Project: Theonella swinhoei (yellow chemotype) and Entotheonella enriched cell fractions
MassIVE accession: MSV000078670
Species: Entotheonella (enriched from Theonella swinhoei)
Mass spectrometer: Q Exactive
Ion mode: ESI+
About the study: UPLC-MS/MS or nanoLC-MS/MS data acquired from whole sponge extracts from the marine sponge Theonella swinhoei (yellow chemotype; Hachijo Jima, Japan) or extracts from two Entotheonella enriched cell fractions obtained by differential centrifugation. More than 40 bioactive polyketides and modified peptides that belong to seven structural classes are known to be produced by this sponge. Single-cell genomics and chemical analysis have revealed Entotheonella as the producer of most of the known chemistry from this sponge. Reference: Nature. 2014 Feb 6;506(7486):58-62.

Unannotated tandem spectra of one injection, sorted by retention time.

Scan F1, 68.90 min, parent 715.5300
149.0233 | 48.7
157.1223 | 31.5
159.1380 | 6.3
167.0343 | 4.5
175.1330 | 69.2
176.1364 | 7.3
227.2005 | 100.0
228.2036 | 10.7
233.1748 | 28.7
251.1846 | 4.8
291.2168 | 6.9
309.2267 | 4.5
331.2100 | 4.5
367.2679 | 4.5
389.2519 | 13.3
447.2922 | 16.9
505.3341 | 17.2
563.3791 | 17.0
621.4190 | 16.7
622.4235 | 4.5
679.4615 | 19.8
680.4611 | 5.8

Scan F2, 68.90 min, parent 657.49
149.0231 | 10.6
157.1223 | 44.5
159.1379 | 7.8
175.1329 | 100.0
176.1359 | 13.0
227.2004 | 55.2
228.2040 | 8.8
233.1747 | 44.8
234.1781 | 6.3
251.1842 | 5.3
291.2154 | 8.8
309.2259 | 7.9
313.1973 | 7.0
331.2078 | 6.7
389.2497 | 19.0
413.2667 | 9.8
447.2911 | 25.2
505.3339 | 27.4
506.3339 | 7.5
563.3768 | 24.1
564.3779 | 6.5
621.4192 | 19.3

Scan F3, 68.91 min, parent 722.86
149.0233 | 14.5
157.1223 | 40.1
175.1329 | 100.0
184.0734 | 31.4
233.1747 | 46.7
301.1408 | 12.9
389.2502 | 19.8
409.2678 | 15.1
413.2664 | 35.5
438.2858 | 16.8
447.2922 | 36.5
467.3088 | 16.7
495.2642 | 11.2
496.3297 | 13.1
505.3347 | 34.7
506.3388 | 12.0
554.3716 | 14.7
563.3762 | 28.6
612.4144 | 10.8
621.4186 | 34.4
679.4603 | 42.3
680.4636 | 15.5

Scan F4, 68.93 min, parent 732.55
157.1223 | 20.1
159.1381 | 6.1
175.1329 | 56.1
176.1367 | 4.4
179.1064 | 4.9
184.0734 | 100.0
233.1747 | 22.4
234.1779 | 4.5
291.2167 | 6.2
309.2263 | 3.5
340.3573 | 11.8
341.3591 | 4.0
389.2505 | 4.7
447.2906 | 6.6
505.3324 | 6.0
563.3754 | 9.6
621.4189 | 8.0
622.4192 | 3.6
679.4607 | 12.0
680.4643 | 3.9
730.0004 | 21.5
730.5103 | 12.2

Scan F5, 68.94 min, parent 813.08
175.1329 | 96.3
233.1747 | 40.3
299.0609 | 18.2
313.1980 | 21.4
331.2087 | 23.1
371.2393 | 17.9
389.2507 | 69.4
447.2930 | 94.1
448.2951 | 21.3
505.3343 | 91.9
506.3373 | 28.0
563.3760 | 86.9
564.3806 | 31.2
619.4000 | 17.6
621.4185 | 100.0
622.4225 | 30.9
679.4605 | 97.5
680.4637 | 39.0
737.5014 | 87.9
738.5037 | 41.4
795.5446 | 75.3
796.5432 | 31.7

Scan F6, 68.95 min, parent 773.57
175.1330 | 100.0
176.1360 | 9.1
184.0738 | 15.6
233.1745 | 42.0
234.1780 | 5.3
291.2157 | 11.8
301.1414 | 24.9
383.2038 | 55.1
383.3127 | 9.8
384.2061 | 12.1
389.2500 | 26.6
413.2662 | 95.1
414.2693 | 33.8
447.2921 | 25.2
505.3337 | 32.4
563.3752 | 24.8
621.4180 | 28.4
622.4156 | 8.6
679.4615 | 25.8
737.5045 | 29.3
738.5021 | 9.9
771.4884 | 27.0

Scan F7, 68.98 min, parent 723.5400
157.1223 | 38.2
175.1329 | 100.0
176.1363 | 9.4
184.0734 | 16.6
233.1747 | 48.2
313.1982 | 10.7
331.2104 | 14.6
389.2505 | 33.7
413.2668 | 20.5
438.2859 | 8.9
447.2927 | 50.5
467.3089 | 8.9
505.3333 | 46.3
506.3387 | 9.5
525.3524 | 11.6
563.3762 | 42.7
564.3773 | 9.7
621.4182 | 48.8
622.4196 | 11.7
679.4587 | 54.1
680.4620 | 16.7
721.4714 | 45.6

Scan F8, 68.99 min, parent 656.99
291.2155 | 85.9
309.2262 | 54.6
310.2288 | 14.8
331.2080 | 18.3
349.2585 | 52.3
367.2690 | 83.8
389.2500 | 46.9
407.2990 | 33.8
413.2663 | 77.5
425.3095 | 46.5
447.2913 | 76.5
483.3510 | 18.6
505.3352 | 91.1
525.1785 | 14.8
561.3635 | 13.6
563.3769 | 91.1
564.3794 | 18.5
581.2411 | 19.7
582.2462 | 16.7
621.4174 | 100.0
622.4186 | 33.3
655.3298 | 32.1

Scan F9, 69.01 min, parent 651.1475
147.0653 | 6.8
149.0233 | 20.1
157.1224 | 42.6
159.1381 | 8.4
171.1381 | 6.6
175.1329 | 100.0
176.1362 | 10.4
227.2003 | 9.8
233.1747 | 42.7
234.1785 | 6.4
251.1852 | 6.7
263.0814 | 14.0
264.2686 | 8.1
265.9622 | 8.1
291.2168 | 9.4
389.2503 | 6.4
413.2655 | 7.5
447.2929 | 7.5
505.3359 | 8.6
563.3801 | 6.5
621.4191 | 9.1
649.4295 | 10.7

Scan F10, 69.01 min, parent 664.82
149.0234 | 15.5
157.1224 | 44.1
159.1379 | 8.9
175.1329 | 100.0
176.1364 | 11.5
227.2006 | 12.2
233.1745 | 47.7
291.2154 | 9.8
359.0280 | 33.8
367.2688 | 10.3
389.2505 | 21.2
439.2034 | 28.2
440.2060 | 10.2
447.2923 | 25.6
448.2973 | 8.7
495.2654 | 70.5
496.2681 | 31.7
505.3350 | 28.6
551.3291 | 12.1
563.3774 | 27.6
621.4174 | 36.5
622.4207 | 8.5

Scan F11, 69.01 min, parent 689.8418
149.0234 | 100.0
150.0267 | 11.6
157.1223 | 34.8
159.1380 | 8.4
167.0340 | 14.4
175.1329 | 86.0
176.1364 | 8.3
227.2004 | 9.3
233.1746 | 38.3
234.1776 | 6.0
291.2160 | 7.8
299.1762 | 6.9
301.1404 | 19.0
389.2510 | 11.4
413.2657 | 32.4
447.2923 | 17.9
505.3335 | 15.5
563.3772 | 14.8
621.4191 | 15.8
622.4228 | 6.6
679.4598 | 19.0
680.4670 | 6.2

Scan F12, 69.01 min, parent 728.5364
157.1223 | 37.8
159.1378 | 9.6
175.1329 | 100.0
184.0736 | 11.6
233.1746 | 50.2
291.2159 | 10.4
313.1988 | 10.5
331.2092 | 9.6
340.3567 | 17.3
371.2404 | 8.0
389.2505 | 26.6
390.2541 | 8.7
447.2924 | 40.8
448.2983 | 11.5
505.3342 | 34.2
506.3373 | 11.4
563.3745 | 27.6
564.3787 | 15.1
621.4178 | 28.7
622.4229 | 14.2
679.4604 | 29.9
680.4636 | 16.7

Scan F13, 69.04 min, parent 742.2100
157.1224 | 36.4
175.1329 | 100.0
184.0735 | 24.6
233.1744 | 43.6
299.0616 | 53.4
300.0622 | 16.0
301.1406 | 23.8
359.0280 | 27.0
389.2504 | 39.9
413.2660 | 86.5
414.2712 | 16.9
447.2927 | 49.9
467.3070 | 16.5
505.3351 | 42.7
563.3773 | 46.0
564.3812 | 18.3
621.4180 | 48.9
679.4606 | 51.4
680.4634 | 21.1
737.5027 | 56.8
738.5034 | 28.2
739.5069 | 22.3

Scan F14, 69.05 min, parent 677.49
149.0233 | 31.5
150.0268 | 7.3
157.1224 | 40.7
159.1378 | 9.1
173.1176 | 5.5
175.1330 | 100.0
176.1365 | 12.3
233.1747 | 45.7
247.2051 | 11.1
288.2896 | 56.4
289.2936 | 10.2
291.2302 | 7.5
389.2524 | 15.2
393.2971 | 11.4
447.2927 | 20.9
448.2960 | 6.3
505.3354 | 18.0
563.3763 | 20.6
621.4194 | 21.6
622.4208 | 7.2
641.9401 | 5.4
675.4990 | 6.9

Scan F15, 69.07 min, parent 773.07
173.1173 | 6.0
175.1329 | 100.0
176.1363 | 9.3
184.0735 | 9.1
233.1745 | 42.7
234.1776 | 6.2
251.1844 | 6.3
291.2168 | 10.1
301.1409 | 19.5
383.2041 | 43.4
384.2065 | 9.6
389.2496 | 14.5
413.2658 | 73.7
414.2692 | 23.0
447.2931 | 21.1
505.3331 | 18.0
563.3732 | 19.7
621.4188 | 20.6
679.4614 | 20.9
737.5029 | 20.4
738.5053 | 6.7
771.4871 | 20.3

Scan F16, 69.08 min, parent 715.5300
149.0234 | 58.1
150.0267 | 5.4
157.1223 | 27.9
159.1381 | 7.7
167.0340 | 5.7
175.1329 | 69.2
176.1364 | 7.7
177.0546 | 4.8
227.2005 | 100.0
228.2042 | 13.2
233.1746 | 30.2
291.2166 | 7.1
309.2273 | 4.6
389.2496 | 10.6
413.2656 | 5.3
447.2923 | 13.8
505.3343 | 13.6
563.3766 | 16.9
621.4189 | 15.9
622.4215 | 5.2
679.4596 | 14.3
680.4598 | 5.0

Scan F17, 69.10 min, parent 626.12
149.0235 | 26.6
157.1227 | 8.2
175.1330 | 19.2
227.2005 | 100.0
233.1743 | 7.0
389.2498 | 6.1
409.2665 | 4.3
447.2929 | 5.5
481.8176 | 5.4
505.3305 | 9.7
563.3774 | 7.2
621.4189 | 8.9
623.4247 | 5.1

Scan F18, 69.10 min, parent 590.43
165.0909 | 4.3
175.1329 | 83.5
176.1363 | 5.8
177.1123 | 6.6
233.1748 | 34.2
247.2058 | 13.7
253.9889 | 4.0
291.2354 | 19.9
301.1388 | 26.2
309.1999 | 3.9
309.2297 | 5.4
310.3100 | 4.0
367.2687 | 4.0
389.2495 | 5.5
413.2664 | 100.0
414.2703 | 31.1
422.8011 | 5.2
447.2945 | 4.6
467.3069 | 4.1
505.3335 | 5.4
563.3763 | 10.3
588.4562 | 14.3

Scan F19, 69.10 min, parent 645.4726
149.0234 | 70.7
157.1224 | 38.5
159.1381 | 9.6
175.1330 | 100.0
176.1365 | 9.1
233.1747 | 43.3
253.1409 | 8.8
256.2628 | 20.9
291.2162 | 8.3
331.2088 | 5.2
371.2381 | 8.2
389.2510 | 28.5
409.2655 | 8.4
413.2643 | 13.6
447.2935 | 41.9
496.3263 | 10.7
505.3345 | 36.4
506.3373 | 10.8
563.3769 | 38.0
564.3780 | 9.2
621.4189 | 41.4
622.4214 | 14.6

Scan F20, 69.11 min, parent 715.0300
149.0234 | 62.0
150.0270 | 5.9
157.1223 | 33.3
159.1380 | 7.6
167.0340 | 7.6
175.1330 | 79.0
176.1362 | 8.9
227.2005 | 100.0
228.2031 | 7.6
233.1746 | 36.0
291.2162 | 6.3
309.2265 | 5.9
389.2493 | 8.2
413.2644 | 7.7
447.2917 | 15.8
505.3342 | 12.9
563.3749 | 17.5
621.4191 | 16.6
679.4593 | 12.6

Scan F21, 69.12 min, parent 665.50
149.0233 | 14.2
157.1224 | 46.6
159.1380 | 9.8
175.1330 | 100.0
176.1361 | 9.9
225.0426 | 8.6
227.2004 | 8.2
233.1743 | 42.8
285.0089 | 8.5
291.2160 | 9.1
359.0280 | 40.1
389.2512 | 24.5
439.2027 | 25.2
440.2054 | 10.1
447.2929 | 29.8
495.2651 | 55.5
496.2698 | 26.5
505.3346 | 32.1
551.3277 | 10.2
563.3773 | 23.9
621.4182 | 31.4
663.4297 | 26.5

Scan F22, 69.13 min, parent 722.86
149.0235 | 13.2
157.1225 | 43.1
159.1380 | 11.4
175.1330 | 100.0
184.0734 | 31.0
233.1748 | 46.6
389.2509 | 29.9
409.2654 | 12.1
413.2659 | 24.3
438.2891 | 10.7
447.2928 | 43.1
467.3095 | 20.0
496.3293 | 13.1
505.3349 | 35.4
506.3376 | 11.0
525.3512 | 11.0
563.3762 | 40.9
564.3810 | 11.1
621.4182 | 39.2
622.4228 | 13.5
679.4597 | 45.8
680.4658 | 16.6

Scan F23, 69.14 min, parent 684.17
149.0235 | 53.1
157.1225 | 42.8
175.1330 | 100.0
233.1746 | 46.9
285.0096 | 18.1
355.0683 | 14.1
359.0288 | 29.4
389.2492 | 29.1
409.2666 | 12.8
438.2878 | 17.1
442.3523 | 13.0
446.3842 | 43.5
447.2931 | 42.5
460.3579 | 28.4
467.3072 | 15.5
505.3352 | 37.2
563.3761 | 39.2
564.3807 | 13.2
621.4171 | 45.3
622.4234 | 15.3
679.4608 | 51.1
680.4673 | 15.3

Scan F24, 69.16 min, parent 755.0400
157.1223 | 35.1
175.1330 | 100.0
233.1746 | 45.1
313.1983 | 21.3
331.2092 | 27.7
371.2392 | 19.7
389.2508 | 82.7
390.2535 | 18.9
447.2925 | 90.9
448.2950 | 21.1
505.3347 | 90.8
506.3390 | 25.1
561.3596 | 15.8
563.3762 | 91.7
564.3803 | 27.9
621.4180 | 94.1
622.4213 | 29.3
677.4442 | 14.5
679.4610 | 84.1
680.4639 | 32.9
737.5020 | 76.4
738.5067 | 27.0

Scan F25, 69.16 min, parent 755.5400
157.1224 | 35.8
175.1329 | 100.0
233.1744 | 44.1
313.1977 | 22.7
331.2092 | 26.4
371.2397 | 15.9
389.2505 | 72.9
390.2544 | 18.4
429.2814 | 14.3
447.2924 | 91.7
448.2965 | 22.4
505.3343 | 84.8
506.3370 | 24.8
563.3763 | 86.5
564.3800 | 31.7
619.4020 | 13.9
621.4179 | 83.4
622.4201 | 28.2
679.4599 | 75.2
680.4625 | 32.9
737.5024 | 67.7
738.5043 | 30.3

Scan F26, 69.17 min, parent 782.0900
175.1329 | 36.0
233.1746 | 17.0
301.1406 | 9.5
313.1975 | 6.7
331.2085 | 6.6
389.2510 | 21.7
393.2972 | 100.0
394.3000 | 9.9
413.2659 | 44.1
414.2681 | 5.0
438.2860 | 5.1
447.2931 | 23.2
505.3346 | 24.3
525.3518 | 5.8
563.3766 | 26.0
564.3796 | 5.5
621.4189 | 27.1
622.4203 | 5.5
679.4596 | 28.6
680.4633 | 8.3
737.5015 | 26.5
738.5077 | 6.5

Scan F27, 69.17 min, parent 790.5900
175.1330 | 100.0
176.1363 | 10.0
184.0732 | 7.0
227.2004 | 13.9
233.1747 | 48.2
234.1781 | 5.9
291.2166 | 10.8
301.1400 | 5.4
389.2516 | 8.2
399.3078 | 5.3
413.2654 | 8.2
447.2927 | 9.8
505.3373 | 9.9
563.3782 | 12.1
621.4180 | 13.4
679.4599 | 13.4
737.5038 | 18.6
738.5026 | 6.7
787.5425 | 9.2
788.0423 | 40.5
788.5440 | 18.4
789.0478 | 5.9

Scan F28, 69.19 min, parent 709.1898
149.0234 | 21.8
157.1224 | 42.0
159.1382 | 10.2
175.1330 | 100.0
176.1364 | 11.0
184.0733 | 8.8
227.2005 | 31.6
233.1745 | 47.7
234.1780 | 6.1
278.2838 | 7.0
291.2163 | 11.1
320.2554 | 9.2
389.2507 | 9.3
413.2661 | 11.9
447.2930 | 14.7
505.3351 | 11.4
563.3771 | 11.7
621.4185 | 13.6
679.4604 | 16.2
706.8168 | 15.5
707.1531 | 17.0
707.4846 | 44.7

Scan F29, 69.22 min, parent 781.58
175.1329 | 45.1
176.1364 | 5.0
233.1748 | 18.6
291.2159 | 4.7
301.1406 | 10.5
313.1985 | 4.3
331.2086 | 4.4
389.2502 | 13.5
393.2973 | 100.0
413.2657 | 45.0
447.2932 | 19.8
496.3291 | 4.6
505.3347 | 18.6
563.3761 | 18.0
583.3911 | 4.9
621.4188 | 21.8
622.4238 | 5.4
679.4595 | 22.1
680.4621 | 5.0
737.5012 | 20.6
738.5113 | 6.2
779.5223 | 4.3

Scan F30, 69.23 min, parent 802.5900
171.0053 | 3.3
175.1329 | 3.2
189.0159 | 4.3
301.1408 | 28.7
302.1438 | 3.3
413.2660 | 100.0
414.2693 | 19.5

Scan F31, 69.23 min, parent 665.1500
149.0234 | 11.9
157.1224 | 40.8
159.1382 | 9.4
175.1329 | 100.0
176.1364 | 8.5
227.2003 | 10.2
233.1747 | 37.8
291.2166 | 9.6
359.0271 | 18.0
367.2673 | 8.4
389.2515 | 15.4
409.2667 | 9.4
439.2031 | 23.9
447.2925 | 23.4
495.2661 | 54.9
496.2691 | 25.4
505.3339 | 19.5
551.3309 | 9.9
563.3764 | 22.0
621.4164 | 23.4
622.4188 | 8.4
663.4431 | 24.5

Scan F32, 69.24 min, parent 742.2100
157.1224 | 41.0
175.1330 | 100.0
184.0738 | 16.5
233.1747 | 44.0
299.0616 | 46.0
300.0627 | 12.1
301.1409 | 18.5
359.0281 | 21.0
389.2511 | 26.1
413.2663 | 76.2
414.2698 | 16.6
447.2935 | 34.1
467.3084 | 12.2
505.3343 | 30.4
563.3766 | 34.3
621.4175 | 39.1
622.4241 | 12.7
679.4609 | 41.2
680.4655 | 16.2
737.5018 | 41.2
738.5052 | 18.6
739.5074 | 17.6

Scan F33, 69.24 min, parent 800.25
167.0340 | 100.0
168.0378 | 9.8
175.1331 | 16.4
233.1741 | 9.7
389.2498 | 7.7
438.2859 | 5.1
447.2925 | 12.2
467.3089 | 5.9
496.3272 | 6.2
505.3362 | 10.9
506.3394 | 3.3
563.3774 | 10.5
612.4109 | 6.0
621.4171 | 10.4
679.4645 | 10.8
680.4620 | 5.3
737.5032 | 14.4
795.5446 | 15.9
796.5461 | 3.4
797.5460 | 8.0
798.5474 | 5.9

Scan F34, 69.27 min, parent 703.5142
149.0234 | 70.6
157.1224 | 32.5
175.1330 | 75.7
227.2004 | 21.3
233.1747 | 37.5
312.3259 | 100.0
313.1976 | 15.7
313.3293 | 25.0
389.2508 | 45.5
409.2666 | 18.9
438.2875 | 19.7
447.2930 | 60.7
467.3084 | 18.1
496.3293 | 16.5
505.3347 | 54.7
525.3502 | 18.7
563.3769 | 52.2
564.3809 | 17.1
621.4185 | 58.2
622.4218 | 19.6
679.4602 | 69.0
680.4636 | 27.2

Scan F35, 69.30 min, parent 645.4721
149.0234 | 67.0
157.1224 | 35.4
159.1379 | 9.6
175.1329 | 100.0
176.1361 | 9.8
233.1747 | 42.4
253.1409 | 11.2
256.2632 | 13.3
291.2168 | 8.9
331.2097 | 12.5
371.2403 | 11.3
389.2512 | 36.5
409.2691 | 12.0
413.2664 | 16.7
447.2927 | 42.9
448.2959 | 10.0
496.3309 | 11.8
505.3344 | 41.5
563.3765 | 36.3
564.3817 | 12.4
621.4185 | 43.1
622.4209 | 16.4

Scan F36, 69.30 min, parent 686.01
149.0234 | 100.0
157.1224 | 39.5
167.0338 | 13.3
175.1329 | 99.6
233.1745 | 45.3
255.2313 | 11.3
285.0088 | 12.1
359.0290 | 24.3
389.2511 | 24.2
446.3842 | 28.9
447.2919 | 35.4
460.3606 | 14.3
467.3072 | 12.9
496.3289 | 13.0
505.3352 | 34.9
563.3759 | 30.0
564.3821 | 15.2
621.4189 | 32.9
622.4229 | 12.9
679.4594 | 37.5
683.4346 | 13.8
684.4431 | 16.4

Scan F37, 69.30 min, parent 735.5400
157.1223 | 41.7
159.1381 | 10.3
174.9920 | 9.8
175.1330 | 100.0
176.1364 | 9.9
184.0734 | 87.2
185.0772 | 6.2
227.2006 | 14.6
233.1745 | 43.1
255.2319 | 8.3
291.2153 | 9.8
367.2679 | 6.7
389.2516 | 15.8
447.2930 | 21.1
496.3284 | 6.4
505.3340 | 21.4
563.3767 | 19.5
621.4188 | 24.0
622.4241 | 8.6
679.4616 | 27.5
680.4645 | 7.5
733.5471 | 8.0

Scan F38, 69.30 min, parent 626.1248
149.0234 | 28.0
157.1224 | 18.3
159.1380 | 3.0
175.1329 | 44.9
227.2005 | 100.0
233.1753 | 14.0
291.2156 | 5.1
355.0710 | 4.7
389.2515 | 9.6
447.2934 | 10.6
505.3351 | 11.1
563.3752 | 9.6
621.4188 | 12.2

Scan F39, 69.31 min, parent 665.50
149.0234 | 11.5
157.1224 | 46.8
159.1381 | 9.3
175.1330 | 100.0
176.1362 | 11.3
225.0427 | 8.4
233.1745 | 42.2
313.1974 | 9.9
331.2088 | 10.3
359.0284 | 34.1
371.2415 | 9.7
389.2504 | 26.1
439.2027 | 21.1
440.2065 | 8.8
447.2923 | 37.7
495.2654 | 52.1
496.2675 | 26.6
505.3347 | 36.5
551.3298 | 9.0
563.3771 | 32.9
621.4189 | 26.4
663.4366 | 26.4

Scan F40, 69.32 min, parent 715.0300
149.0234 | 81.2
150.0266 | 7.9
157.1224 | 36.0
159.1380 | 6.8
167.0337 | 7.6
175.1329 | 83.4
176.1360 | 10.7
177.0545 | 8.9
227.2005 | 100.0
233.1747 | 47.6
251.1849 | 7.1
291.2162 | 8.8
309.2263 | 5.7
367.2674 | 6.8
389.2496 | 10.2
413.2658 | 7.9
447.2927 | 15.8
505.3355 | 14.6
563.3768 | 12.0
621.4161 | 15.2
679.4617 | 16.4
680.4670 | 6.3

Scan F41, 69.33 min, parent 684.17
149.0234 | 51.4
157.1224 | 45.0
175.1330 | 100.0
233.1747 | 44.2
285.0097 | 11.6
359.0276 | 21.6
389.2502 | 23.0
409.2661 | 10.5
438.2877 | 11.1
442.3540 | 10.8
446.3841 | 40.1
447.2927 | 32.5
447.3872 | 10.7
460.3579 | 25.5
467.3093 | 11.2
505.3349 | 35.2
563.3768 | 35.3
621.4183 | 37.6
622.4210 | 12.0
679.4595 | 38.1
680.4639 | 14.8
681.4681 | 13.6

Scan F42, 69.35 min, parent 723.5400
157.1224 | 44.8
159.1380 | 9.3
173.1172 | 6.5
175.1330 | 100.0
176.1365 | 10.9
184.0732 | 9.9
215.1643 | 6.7
233.1748 | 43.2
291.2128 | 8.3
309.2264 | 8.4
331.2099 | 6.1
367.2686 | 6.5
389.2505 | 13.7
413.2674 | 13.9
447.2922 | 28.1
505.3340 | 22.8
563.3770 | 25.5
621.4189 | 26.1
622.4246 | 6.5
679.4593 | 28.1
680.4603 | 9.2
721.4711 | 23.9

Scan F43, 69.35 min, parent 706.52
227.2005 | 51.5
233.1744 | 100.0
291.2149 | 19.4
309.2262 | 15.5
313.3281 | 11.7
316.3207 | 47.5
367.2678 | 15.7
380.2434 | 11.5
389.2513 | 16.6
409.2669 | 12.4
438.2859 | 14.9
447.2923 | 28.9
467.3080 | 24.1
467.8096 | 13.5
496.3281 | 11.5
505.3332 | 25.1
525.3501 | 13.0
563.3760 | 21.0
583.3925 | 12.7
621.4188 | 27.0
679.4617 | 37.9
680.4627 | 12.7

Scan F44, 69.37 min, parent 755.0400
157.1224 | 36.5
175.1329 | 96.0
233.1747 | 48.2
313.1982 | 20.5
331.2087 | 29.9
371.2408 | 15.3
389.2507 | 78.0
390.2539 | 18.8
447.2924 | 91.8
448.2962 | 24.9
505.3346 | 100.0
506.3378 | 24.4
563.3763 | 88.4
564.3798 | 27.3
619.4022 | 16.0
621.4188 | 85.3
622.4213 | 33.3
677.4460 | 14.8
679.4601 | 82.8
680.4627 | 26.2
737.5016 | 71.3
738.5066 | 27.4

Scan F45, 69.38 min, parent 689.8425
149.0234 | 100.0
150.0270 | 9.8
157.1223 | 25.8
159.1383 | 5.4
167.0340 | 14.9
173.1178 | 4.7
175.1330 | 62.2
176.1364 | 5.4
227.2003 | 9.3
233.1746 | 32.5
251.1852 | 4.3
291.2163 | 5.2
301.1413 | 14.5
389.2506 | 9.7
413.2660 | 27.2
447.2929 | 13.5
505.3341 | 13.9
563.3759 | 12.3
621.4182 | 13.6
679.4578 | 11.1
687.4704 | 5.5
687.8047 | 4.6

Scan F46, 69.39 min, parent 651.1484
147.0651 | 5.5
149.0234 | 25.2
157.1224 | 41.2
159.1379 | 9.1
171.1381 | 6.3
175.1329 | 100.0
176.1367 | 11.2
215.1639 | 5.3
227.1999 | 7.7
233.1748 | 42.3
234.1785 | 6.0
251.1853 | 6.7
263.0808 | 9.8
265.9611 | 6.8
291.2158 | 8.0
413.2671 | 6.5
447.2898 | 5.9
505.3319 | 6.5
563.3760 | 8.4
621.4163 | 8.6
649.1116 | 4.8
649.4352 | 6.2

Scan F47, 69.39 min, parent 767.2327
159.1380 | 10.1
167.0339 | 15.1
175.1330 | 100.0
176.1361 | 10.0
185.0809 | 21.5
227.2005 | 5.8
233.1747 | 49.6
234.1781 | 7.0
247.2057 | 7.1
291.2171 | 9.3
309.2260 | 5.4
367.2679 | 5.1
413.2648 | 8.2
447.2921 | 7.3
505.3318 | 9.3
563.3756 | 7.9
621.4194 | 9.5
679.4616 | 7.3
737.5035 | 9.4
764.8569 | 8.2
765.1930 | 8.1
765.4991 | 37.3

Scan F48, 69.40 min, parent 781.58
175.1329 | 44.1
233.1746 | 19.4
301.1412 | 9.9
331.2100 | 6.2
389.2506 | 16.7
393.2971 | 100.0
413.2661 | 49.1
438.2870 | 6.0
447.2930 | 20.0
467.3096 | 6.9
496.3289 | 6.1
505.3344 | 24.3
525.3491 | 6.2
554.3714 | 6.0
563.3776 | 22.1
612.4105 | 6.0
621.4179 | 23.3
622.4216 | 5.2
679.4593 | 26.0
680.4669 | 5.6
737.5002 | 27.2
738.5023 | 6.5

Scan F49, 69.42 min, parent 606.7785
130.1593 | 8.3
133.0861 | 51.3
149.0235 | 16.4
157.1224 | 47.5
159.1376 | 8.6
175.1329 | 100.0
176.1359 | 9.2
177.1125 | 11.5
215.1254 | 6.7
217.1046 | 30.3
233.1745 | 36.6
265.9607 | 10.8
285.0095 | 16.0
291.2162 | 7.4
355.0683 | 9.3
359.0283 | 10.4
389.2505 | 19.9
438.2867 | 7.1
447.2928 | 20.4
467.3076 | 8.6
505.3336 | 20.7
563.3769 | 20.2

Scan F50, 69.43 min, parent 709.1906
149.0234 | 25.8
157.1223 | 41.1
159.1381 | 8.5
175.1329 | 100.0
176.1365 | 9.5
184.0732 | 9.1
227.2004 | 28.1
233.1743 | 46.9
278.2840 | 7.2
291.2169 | 9.7
316.3209 | 7.2
320.2555 | 11.2
389.2508 | 7.2
413.2654 | 12.7
447.2924 | 6.6
505.3344 | 10.4
563.3760 | 9.6
621.4182 | 9.0
679.4608 | 10.0
706.8154 | 10.7
707.1517 | 13.3
707.4866 | 37.7

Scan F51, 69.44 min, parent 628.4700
149.0233 | 17.9
157.1227 | 8.2
175.1329 | 21.3
227.2005 | 100.0
228.2040 | 17.4
233.1745 | 7.3
389.2502 | 5.2
413.2664 | 3.0
422.8019 | 5.3
447.2908 | 5.5
505.3338 | 3.7
563.3752 | 5.0
621.4170 | 4.7

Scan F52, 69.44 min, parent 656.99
149.0231 | 15.2
157.1224 | 48.2
159.1381 | 9.3
173.1172 | 5.9
175.1329 | 100.0
176.1360 | 12.4
227.2004 | 61.7
228.2039 | 7.3
233.1745 | 41.9
234.1779 | 7.0
251.1849 | 7.1
291.2166 | 7.8
367.2680 | 7.5
389.2491 | 8.2
413.2652 | 8.4
447.2919 | 13.6
505.3337 | 15.1
563.3753 | 15.6
564.3810 | 6.1
581.2440 | 7.8
582.2439 | 6.3
621.4221 | 13.1

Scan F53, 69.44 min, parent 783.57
175.1329 | 22.3
233.1746 | 10.3
301.1411 | 10.9
313.1982 | 6.9
331.2089 | 6.7
389.2504 | 20.9
393.2972 | 100.0
394.3008 | 24.8
413.2658 | 47.1
414.2701 | 13.2
447.2924 | 24.5
448.2953 | 6.1
505.3339 | 23.5
506.3389 | 7.3
563.3766 | 22.0
564.3805 | 7.2
621.4185 | 22.8
622.4207 | 8.1
679.4593 | 24.4
680.4635 | 9.3
737.5015 | 21.3
738.5062 | 9.5

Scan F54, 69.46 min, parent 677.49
149.0234 | 32.1
150.0269 | 7.1
157.1224 | 39.9
159.1380 | 9.8
175.1330 | 100.0
176.1367 | 11.0
233.1747 | 46.9
247.2059 | 10.1
284.2949 | 6.1
288.2895 | 39.5
291.2301 | 7.7
367.2701 | 5.6
389.2497 | 16.9
393.2971 | 13.6
447.2925 | 18.2
505.3346 | 22.0
506.3373 | 5.6
563.3763 | 20.6
564.3817 | 5.5
621.4190 | 26.8
622.4208 | 8.9
675.5140 | 6.2

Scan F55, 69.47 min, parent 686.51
149.0235 | 100.0
157.1223 | 37.7
167.0340 | 12.1
175.1331 | 79.2
233.1743 | 32.2
331.2083 | 11.9
359.0293 | 19.5
389.2504 | 35.4
409.2661 | 13.4
446.3843 | 29.7
447.2929 | 47.8
447.3866 | 11.2
460.3633 | 16.1
467.3069 | 11.2
505.3355 | 33.2
563.3774 | 33.0
564.3800 | 13.6
621.4184 | 30.8
622.4199 | 11.8
679.4586 | 36.6
684.4553 | 16.7
684.5966 | 21.1

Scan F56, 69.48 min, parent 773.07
173.1173 | 7.2
175.1330 | 100.0
176.1361 | 7.9
184.0734 | 13.1
233.1747 | 54.3
291.2158 | 10.9
301.1401 | 15.8
309.2254 | 6.9
367.2674 | 7.1
383.2038 | 42.1
384.2047 | 8.8
389.2512 | 9.8
413.2658 | 65.5
414.2695 | 25.6
447.2940 | 14.5
505.3352 | 16.7
563.3776 | 15.0
621.4209 | 16.4
679.4628 | 15.8
737.4962 | 14.1
738.5026 | 7.2
771.4875 | 31.1

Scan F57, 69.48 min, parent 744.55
157.1224 | 37.3
175.1330 | 90.9
184.0734 | 100.0
227.2005 | 19.9
233.1746 | 40.8
285.0090 | 18.8
299.0613 | 34.1
300.0623 | 18.3
301.1407 | 19.8
355.2813 | 16.3
359.0268 | 14.8
389.2515 | 25.4
413.2660 | 73.9
414.2695 | 24.6
447.2927 | 38.4
467.3087 | 15.8
505.3351 | 32.8
563.3757 | 34.9
621.4187 | 31.0
679.4603 | 40.5
680.4655 | 17.6
737.5023 | 38.2

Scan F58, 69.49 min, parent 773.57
173.1174 | 6.4
175.1330 | 100.0
176.1360 | 7.8
184.0733 | 8.0
215.1649 | 6.0
233.1747 | 46.9
251.1848 | 7.3
291.2159 | 9.4
301.1408 | 10.1
309.2273 | 8.3
383.2041 | 24.0
389.2514 | 8.6
413.2660 | 41.3
414.2688 | 14.3
447.2935 | 16.1
505.3341 | 12.6
563.3737 | 16.6
621.4195 | 15.5
622.4212 | 6.9
679.4576 | 18.3
737.5015 | 16.6
771.4871 | 11.4

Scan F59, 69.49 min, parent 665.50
149.0230 | 17.1
157.1223 | 41.8
159.1380 | 7.6
175.1329 | 100.0
176.1365 | 9.5
233.1745 | 43.3
251.1864 | 7.3
331.2099 | 8.0
359.0279 | 28.2
367.2674 | 6.8
389.2516 | 24.0
409.2672 | 7.4
439.2038 | 14.5
447.2924 | 34.8
487.3257 | 7.4
495.2649 | 42.4
496.2677 | 18.6
505.3339 | 31.9
563.3780 | 29.6
621.4219 | 33.5
622.4252 | 7.0
663.4398 | 22.0

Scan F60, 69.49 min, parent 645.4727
149.0235 | 67.2
157.1223 | 40.6
159.1380 | 8.0
175.1330 | 100.0
176.1361 | 12.4
233.1746 | 41.6
256.2633 | 12.2
291.2159 | 8.0
313.1975 | 8.3
331.2080 | 9.9
389.2498 | 27.2
413.2661 | 11.4
429.2825 | 8.1
447.2926 | 39.9
448.2958 | 8.0
505.3345 | 36.4
506.3416 | 8.3
525.3491 | 8.5
563.3761 | 38.7
564.3820 | 12.6
621.4188 | 38.9
622.4200 | 11.6
